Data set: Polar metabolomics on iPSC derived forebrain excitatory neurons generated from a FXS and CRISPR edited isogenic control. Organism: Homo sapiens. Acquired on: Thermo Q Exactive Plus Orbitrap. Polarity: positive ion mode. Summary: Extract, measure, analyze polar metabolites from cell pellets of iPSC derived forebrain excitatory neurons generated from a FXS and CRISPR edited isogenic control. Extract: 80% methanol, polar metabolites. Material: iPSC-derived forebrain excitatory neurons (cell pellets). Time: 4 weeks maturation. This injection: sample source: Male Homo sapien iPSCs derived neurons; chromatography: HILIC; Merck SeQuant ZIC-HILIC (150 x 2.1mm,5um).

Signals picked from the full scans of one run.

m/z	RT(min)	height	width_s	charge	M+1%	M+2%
222.098	1.48	2.6e4	7	-	-	-
100.087	1.51	4.1e4	55	-	-	-
183.078	1.51	3.1e4	19	-	-	-
118.083	1.53	8.6e4	45	-	-	-
168.113	1.53	8.4e4	48	-	-	-
137.090	1.53	4.3e4	45	-	-	-
162.066	1.53	3.5e4	20	-	-	-
166.061	1.53	2.8e4	9	-	-	-
550.629	1.55	3.7e4	90	-	-	-
193.002	1.55	3.1e4	20	-	-	-
219.124	1.55	3.0e4	29	-	-	-
230.139	1.55	3.0e4	26	-	-	-
135.055	1.55	2.7e4	15	-	-	-
131.061	1.55	2.6e4	10	-	-	-
113.071	1.58	4.3e5	109	1	7	-
138.103	1.58	1.3e5	109	-	-	-
225.131	1.58	9.2e4	77	-	-	-
178.131	1.58	4.1e4	32	-	-	-
199.108	1.58	3.7e4	22	-	-	-
186.113	1.58	3.7e4	60	-	-	-
160.087	1.58	3.6e4	26	-	-	-
177.139	1.58	3.3e4	47	-	-	-
101.060	1.58	3.1e4	31	-	-	-
332.185	1.58	2.7e4	15	-	-	-
184.097	1.58	2.0e4	7	-	-	-
206.154	1.60	2.1e5	46	-	-	-
139.087	1.60	1.3e5	111	-	-	-
173.078	1.60	3.2e4	7	-	-	-
192.124	1.60	2.8e4	22	-	-	-
153.139	1.60	2.7e4	32	-	-	-
165.066	1.60	2.5e4	13	-	-	-
178.116	1.63	4.2e4	10	-	-	-
86.072	1.63	2.5e4	16	-	-	-
114.111	1.65	4.1e4	10	-	-	-
144.138	1.65	3.9e4	98	-	-	-
421.173	1.65	3.3e4	13	-	-	-
83.086	1.65	3.3e4	29	-	-	-
149.074	1.65	3.2e4	32	-	-	-
201.113	1.65	2.6e4	9	-	-	-
158.986	1.68	3.6e4	13	-	-	-
187.144	1.68	3.5e4	86	-	-	-
147.080	1.68	3.4e4	12	-	-	-
164.930	1.68	3.0e4	12	-	-	-
156.113	1.68	3.0e4	12	-	-	-
232.169	1.68	2.6e4	6	-	-	-
152.093	1.70	3.9e4	22	-	-	-
207.157	1.70	3.4e4	22	-	-	-
175.090	1.70	3.0e4	17	-	-	-
178.131	1.72	4.4e4	6	-	-	-
200.128	1.72	3.2e4	48	-	-	-
122.081	1.75	5.1e4	84	-	-	-
142.123	1.75	3.5e4	17	-	-	-
199.217	1.77	1.0e5	17	-	-	-
388.342	1.77	3.3e4	19	-	-	-
182.190	1.80	7.7e4	23	-	-	-
212.106	1.80	6.4e4	7	-	-	-
135.081	1.80	4.6e4	87	-	-	-
339.289	1.82	2.5e5	7	1	22	-
222.116	1.82	1.9e5	12	-	-	-
361.273	1.82	1.0e5	9	-	-	-
520.355	1.82	9.6e4	6	-	-	-
860.542	1.82	8.3e4	6	-	-	-
212.085	1.82	7.4e4	10	-	-	-
629.550	1.85	4.7e5	7	1	45	-
887.564	1.85	4.0e5	7	1	85	-
577.519	1.85	3.0e5	7	-	-	-
475.297	1.85	2.4e5	6	-	-	-
836.544	1.85	2.1e5	7	1	62	-
492.324	1.85	1.9e5	6	-	-	-
810.528	1.85	1.9e5	7	-	-	-
866.589	1.85	1.9e5	7	-	-	-
655.566	1.85	1.7e5	6	-	-	-
862.557	1.85	1.6e5	9	1	54	-
599.503	1.85	1.4e5	6	-	-	-
721.506	1.85	1.3e5	6	-	-	-
653.550	1.85	1.3e5	6	-	-	-
864.574	1.85	1.2e5	7	-	-	-
886.557	1.85	1.2e5	6	-	-	-
601.519	1.85	1.1e5	6	-	-	-
337.273	1.85	7.8e4	9	-	-	-
625.519	1.87	4.7e5	7	1	47	-
762.529	1.87	4.6e5	7	1	36	35
736.544	1.87	3.9e5	9	1	54	-
902.575	1.87	2.4e5	7	1	54	-
735.523	1.87	2.2e5	7	-	-	-
87.399	1.87	1.6e5	7	-	-	-
818.569	1.87	1.5e5	7	-	-	-
786.527	1.87	1.1e5	9	-	-	-
885.548	1.87	9.1e4	6	-	-	-
575.503	1.87	7.7e4	6	-	-	-
430.380	1.89	4.4e5	7	-	-	-
429.372	1.89	3.5e5	7	-	-	-
780.589	1.89	3.5e5	13	1	45	-
537.535	1.89	3.2e5	7	-	-	-
269.226	1.89	3.1e5	19	-	-	-
531.441	1.89	3.0e5	10	-	-	-
637.305	1.89	3.0e5	9	1	43	-
549.451	1.89	2.9e5	7	-	-	-
566.551	1.89	2.6e5	9	1	45	-
431.384	1.89	2.3e5	9	-	-	-
742.537	1.89	2.3e5	16	1	47	-
75.609	1.89	1.8e5	7	-	-	-
493.389	1.89	1.8e5	9	-	-	-
565.567	1.89	1.7e5	6	-	-	-
563.467	1.89	1.3e5	7	-	-	-
419.316	1.89	1.2e5	10	-	-	-
73.716	1.89	1.2e5	7	-	-	-
192.175	1.89	1.1e5	6	-	-	-
607.389	1.89	1.1e5	7	-	-	-
690.507	1.89	9.8e4	9	-	-	-
822.598	1.89	8.9e4	6	-	-	-
738.507	1.89	7.8e4	6	-	-	-
190.159	1.89	7.5e4	7	-	-	-
369.351	1.92	4.7e5	14	1	27	-
740.522	1.92	3.7e5	11	1	48	-
832.584	1.92	2.8e5	13	1	52	-
716.522	1.92	2.7e5	13	1	48	-
794.605	1.92	2.7e5	10	1	51	-
90.066	1.92	2.3e5	11	-	-	-
371.101	1.92	2.1e5	9	-	-	-
89.842	1.92	2.0e5	10	-	-	-
860.615	1.92	2.0e5	10	1	52	-
702.213	1.92	1.9e5	9	3	91	-
628.195	1.92	1.8e5	9	-	-	-
776.232	1.92	1.8e5	9	3	92	-
862.630	1.92	1.7e5	9	1	62	-
447.347	1.92	1.7e5	6	-	-	-
703.215	1.92	1.5e5	7	-	-	-
858.600	1.92	1.5e5	7	-	-	-
850.249	1.92	1.4e5	7	-	-	-
554.176	1.92	1.3e5	6	-	-	-
473.318	1.92	1.3e5	7	-	-	-
864.646	1.92	1.1e5	9	-	-	-
682.364	1.92	1.0e5	6	-	-	-
778.231	1.92	9.8e4	7	-	-	-
924.270	1.92	9.5e4	6	-	-	-
89.954	1.92	9.1e4	7	-	-	-
466.175	1.94	4.0e5	11	-	-	-
87.400	1.94	3.9e5	11	-	-	-
774.599	1.94	3.4e5	18	1	49	-
737.578	1.94	2.9e5	24	-	-	-
766.574	1.94	2.8e5	10	1	63	-
256.850	1.94	2.6e5	10	-	-	-
84.397	1.94	2.5e5	11	-	-	-
431.179	1.94	2.4e5	13	-	-	-
84.284	1.94	2.0e5	11	-	-	-
768.588	1.94	2.0e5	16	-	-	-
728.558	1.94	1.9e5	19	-	-	-
87.176	1.94	1.8e5	14	-	-	-
87.511	1.94	1.8e5	17	-	-	-
629.195	1.94	1.4e5	6	-	-	-
740.558	1.94	1.4e5	9	-	-	-
87.063	1.94	1.3e5	9	-	-	-
84.732	1.94	1.3e5	7	-	-	-
90.178	1.94	1.2e5	7	-	-	-
190.144	1.94	9.7e4	9	-	-	-
830.569	1.94	8.9e4	7	-	-	-
449.149	1.96	3.9e5	9	-	-	-
81.506	1.96	3.5e5	13	-	-	-
84.507	1.96	3.3e5	18	-	-	-
430.243	1.96	3.3e5	10	-	-	-
81.393	1.96	2.2e5	21	-	-	-
384.772	1.96	2.2e5	10	-	-	-
244.191	1.96	2.1e5	13	-	-	-
721.557	1.96	2.0e5	13	-	-	-
81.171	1.96	1.8e5	11	-	-	-
173.133	1.96	1.7e5	9	-	-	-
341.174	1.96	1.3e5	6	-	-	-
770.604	1.96	1.1e5	10	-	-	-
208.170	1.96	8.9e4	6	-	-	-
532.384	1.99	4.7e5	10	1	26	-
383.279	1.99	4.7e5	11	-	-	-
226.180	1.99	4.5e5	11	-	-	-
742.574	1.99	3.6e5	13	1	36	-
744.589	1.99	3.6e5	14	1	39	-
336.326	1.99	3.3e5	13	-	-	-
354.336	1.99	3.0e5	10	-	-	-
293.191	1.99	2.9e5	11	-	-	-
718.573	1.99	2.6e5	16	-	-	-
491.189	1.99	2.6e5	11	-	-	-
125.000	1.99	2.5e5	21	-	-	-
452.249	1.99	2.3e5	9	-	-	-
371.198	1.99	1.5e5	9	-	-	-
386.196	1.99	1.4e5	6	-	-	-
163.148	1.99	1.4e5	9	-	-	-
399.251	1.99	1.3e5	7	-	-	-
191.143	1.99	1.1e5	10	-	-	-
427.305	1.99	1.1e5	6	-	-	-
747.572	2.01	4.5e5	17	-	-	-
227.128	2.01	3.9e5	23	-	-	-
291.253	2.01	3.3e5	10	-	-	-
460.269	2.01	2.7e5	13	-	-	-
209.154	2.01	2.5e5	11	-	-	-
295.227	2.01	2.5e5	17	-	-	-
421.317	2.01	2.4e5	11	-	-	-
297.242	2.01	2.4e5	10	-	-	-
81.730	2.01	2.4e5	24	-	-	-
474.249	2.01	2.4e5	6	-	-	-
396.331	2.01	2.2e5	9	-	-	-
678.506	2.01	2.1e5	10	-	-	-
279.232	2.01	2.0e5	9	-	-	-
416.228	2.01	1.9e5	9	-	-	-
359.164	2.01	1.8e5	7	-	-	-
430.203	2.01	1.8e5	6	-	-	-
78.504	2.01	1.8e5	14	-	-	-
576.411	2.01	1.7e5	10	-	-	-
436.254	2.01	1.6e5	10	-	-	-
313.238	2.01	1.6e5	11	-	-	-
311.222	2.01	1.3e5	9	-	-	-
299.258	2.01	1.1e5	7	-	-	-
404.264	2.01	1.1e5	10	-	-	-
440.358	2.01	9.7e4	6	-	-	-
295.190	2.04	4.6e5	9	-	-	-
256.263	2.04	4.5e5	9	-	-	-
330.227	2.04	4.4e5	10	-	-	-
99.044	2.04	4.2e5	14	-	-	-
249.112	2.04	3.8e5	16	-	-	-
318.191	2.04	3.8e5	14	-	-	-
400.233	2.04	3.7e5	10	-	-	-
147.065	2.04	3.2e5	10	-	-	-
720.552	2.04	3.0e5	14	-	-	-
362.217	2.04	3.0e5	10	-	-	-
413.176	2.04	2.8e5	9	-	-	-
271.154	2.04	2.2e5	21	-	-	-
253.180	2.04	2.1e5	17	-	-	-
346.222	2.04	2.0e5	9	-	-	-
360.238	2.04	2.0e5	13	-	-	-
335.279	2.04	1.8e5	9	-	-	-
449.348	2.04	1.8e5	10	-	-	-
357.169	2.04	1.7e5	7	-	-	-
383.331	2.04	1.7e5	11	-	-	-
355.154	2.04	1.6e5	10	-	-	-
229.199	2.04	1.5e5	29	-	-	-
307.133	2.04	1.4e5	6	-	-	-
310.310	2.04	1.4e5	10	-	-	-
308.279	2.04	1.3e5	6	-	-	-
394.243	2.04	1.3e5	10	-	-	-
163.075	2.04	1.2e5	10	-	-	-
103.055	2.04	1.2e5	13	-	-	-
159.117	2.04	1.2e5	6	-	-	-
410.238	2.04	1.2e5	10	-	-	-
113.060	2.06	4.8e5	14	-	-	-
385.164	2.06	4.6e5	13	-	-	-
336.201	2.06	4.5e5	7	-	-	-
98.984	2.06	4.4e5	10	-	-	-
123.117	2.06	4.0e5	16	-	-	-
556.339	2.06	3.1e5	13	-	-	-
132.081	2.06	2.9e5	13	-	-	-
99.081	2.06	2.9e5	21	-	-	-
392.228	2.06	2.8e5	14	-	-	-
137.096	2.06	2.5e5	26	-	-	-
139.112	2.06	2.5e5	23	-	-	-
448.233	2.06	2.4e5	16	-	-	-
358.222	2.06	2.3e5	14	-	-	-
155.107	2.06	2.3e5	21	-	-	-
93.070	2.06	2.2e5	11	-	-	-
352.306	2.06	2.2e5	11	-	-	-
380.228	2.06	2.1e5	9	-	-	-
129.055	2.06	2.1e5	19	-	-	-
258.170	2.06	1.9e5	11	-	-	-
485.358	2.06	1.8e5	9	-	-	-
332.207	2.06	1.8e5	16	-	-	-
81.070	2.06	1.8e5	26	-	-	-
209.117	2.06	1.7e5	20	-	-	-
149.133	2.06	1.5e5	20	-	-	-
281.211	2.06	1.3e5	10	-	-	-
446.274	2.06	1.3e5	6	-	-	-
327.159	2.08	4.5e5	11	-	-	-
701.558	2.08	3.7e5	11	-	-	-
97.028	2.08	3.3e5	6	-	-	-
119.086	2.08	3.3e5	26	-	-	-
689.559	2.08	3.1e5	13	-	-	-
167.107	2.08	2.9e5	16	-	-	-
748.582	2.08	2.8e5	23	-	-	-
267.195	2.08	2.7e5	13	-	-	-
611.185	2.08	2.7e5	33	-	-	-
221.117	2.08	2.7e5	20	-	-	-
309.148	2.08	2.5e5	11	-	-	-
548.334	2.08	2.5e5	10	-	-	-
181.122	2.08	2.4e5	21	-	-	-
193.159	2.08	2.1e5	21	-	-	-
685.204	2.08	2.0e5	31	-	-	-
153.091	2.08	2.0e5	20	-	-	-
151.112	2.08	1.9e5	14	-	-	-
267.159	2.08	1.8e5	17	-	-	-
235.133	2.08	1.8e5	7	-	-	-
364.233	2.08	1.8e5	19	-	-	-
171.102	2.08	1.6e5	21	-	-	-
133.101	2.08	1.6e5	27	-	-	-
251.201	2.08	1.5e5	7	-	-	-
239.164	2.08	1.5e5	6	-	-	-
159.080	2.08	1.5e5	10	-	-	-
135.081	2.08	1.4e5	23	-	-	-
151.148	2.08	1.1e5	13	-	-	-
165.091	2.11	4.7e5	17	-	-	-
140.011	2.11	4.6e5	10	-	-	-
207.101	2.11	4.2e5	13	-	-	-
176.995	2.11	4.0e5	10	-	-	-
209.060	2.11	3.8e5	14	-	-	-
729.590	2.11	3.4e5	17	-	-	-
117.535	2.11	3.2e5	10	-	-	-
675.543	2.11	3.2e5	13	1	47	-
125.096	2.11	2.9e5	17	-	-	-
344.185	2.11	2.8e5	11	-	-	-
177.091	2.11	2.8e5	20	-	-	-
764.605	2.11	2.4e5	23	-	-	-
253.143	2.11	2.1e5	16	-	-	-
117.055	2.11	2.0e5	7	-	-	-
127.076	2.11	2.0e5	17	-	-	-
720.589	2.11	2.0e5	27	-	-	-
225.148	2.11	1.9e5	16	-	-	-
85.065	2.11	1.8e5	20	-	-	-
78.175	2.11	1.8e5	13	-	-	-
251.164	2.11	1.7e5	16	-	-	-
137.059	2.11	1.6e5	14	-	-	-
97.029	2.13	4.6e5	6	-	-	-
274.165	2.13	4.6e5	11	-	-	-
272.186	2.13	4.3e5	9	-	-	-
320.207	2.13	3.9e5	11	-	-	-
254.196	2.13	3.8e5	9	-	-	-
195.138	2.13	3.7e5	17	-	-	-
572.370	2.13	2.6e5	7	-	-	-
193.122	2.13	2.5e5	20	-	-	-
111.044	2.13	2.5e5	16	-	-	-
814.687	2.13	2.4e5	17	-	-	-
302.196	2.13	2.3e5	14	-	-	-
717.590	2.13	2.3e5	19	-	-	-
961.261	2.13	2.3e5	9	-	-	-
223.133	2.13	2.0e5	19	-	-	-
135.117	2.13	1.9e5	23	-	-	-
506.493	2.13	1.7e5	16	-	-	-
71.048	2.13	1.7e5	9	-	-	-
239.128	2.13	1.7e5	17	-	-	-
534.525	2.13	1.6e5	16	-	-	-
71.049	2.13	1.6e5	7	-	-	-
518.493	2.13	1.4e5	23	-	-	-
175.112	2.13	1.2e5	14	-	-	-
121.101	2.15	4.0e5	26	-	-	-
504.309	2.15	3.5e5	10	-	-	-
71.051	2.15	3.4e5	9	-	-	-
237.148	2.15	2.7e5	16	-	-	-
107.086	2.15	2.7e5	16	-	-	-
419.169	2.15	2.5e5	11	-	-	-
251.128	2.15	2.3e5	21	-	-	-
361.273	2.15	2.1e5	14	-	-	-
288.180	2.15	2.1e5	16	-	-	-
157.086	2.15	1.6e5	18	-	-	-
211.133	2.18	2.4e5	21	-	-	-
241.143	2.18	2.3e5	13	-	-	-
139.075	2.18	2.3e5	24	-	-	-
235.154	2.18	2.2e5	10	-	-	-
229.143	2.18	1.6e5	14	-	-	-
262.165	2.18	1.4e5	14	-	-	-
175.148	2.18	1.3e5	24	-	-	-
749.588	2.18	1.2e5	18	-	-	-
115.076	2.20	4.4e5	27	-	-	-
546.355	2.20	3.1e5	10	-	-	-
408.187	2.20	3.0e5	9	-	-	-
279.093	2.20	2.6e5	13	-	-	-
109.065	2.20	2.5e5	21	-	-	-
188.128	2.20	2.4e5	11	-	-	-
218.154	2.20	2.1e5	11	-	-	-
686.201	2.20	1.5e5	27	-	-	-
211.169	2.20	1.3e5	27	-	-	-
87.045	2.20	1.3e5	17	-	-	-
452.277	2.23	4.3e5	9	-	-	-
813.683	2.23	4.1e5	24	-	-	-
290.159	2.23	2.7e5	7	-	-	-
144.102	2.23	2.5e5	17	-	-	-
100.076	2.23	2.4e5	19	-	-	-
240.213	2.23	2.2e5	10	-	-	-
760.462	2.23	2.0e5	10	-	-	-
292.175	2.23	1.9e5	9	-	-	-
131.070	2.23	1.9e5	21	-	-	-
217.122	2.23	1.7e5	14	-	-	-
260.149	2.23	1.7e5	9	-	-	-
306.191	2.23	1.3e5	13	-	-	-
716.936	2.23	1.1e5	14	-	-	-
246.170	2.23	1.1e5	13	-	-	-
169.086	2.25	4.6e5	10	-	-	-
684.203	2.25	2.8e5	20	-	-	-
179.107	2.25	2.8e5	11	-	-	-
141.091	2.25	2.7e5	21	-	-	-
101.060	2.25	2.6e5	23	-	-	-
612.182	2.25	2.0e5	29	-	-	-
192.102	2.25	1.6e5	10	-	-	-
219.101	2.25	1.5e5	11	-	-	-
606.369	2.25	1.4e5	13	-	-	-
169.122	2.25	1.3e5	9	-	-	-
787.665	2.25	1.1e5	13	-	-	-
147.117	2.25	9.1e4	11	-	-	-
161.096	2.27	3.1e5	11	-	-	-
71.074	2.27	2.5e5	6	-	-	-
352.232	2.27	1.9e5	10	-	-	-
234.149	2.27	1.8e5	10	-	-	-
694.422	2.27	1.8e5	7	-	-	-
608.386	2.27	1.7e5	10	-	-	-
190.159	2.27	1.3e5	19	-	-	-
225.112	2.27	1.3e5	7	-	-	-
782.473	2.27	1.3e5	9	-	-	-
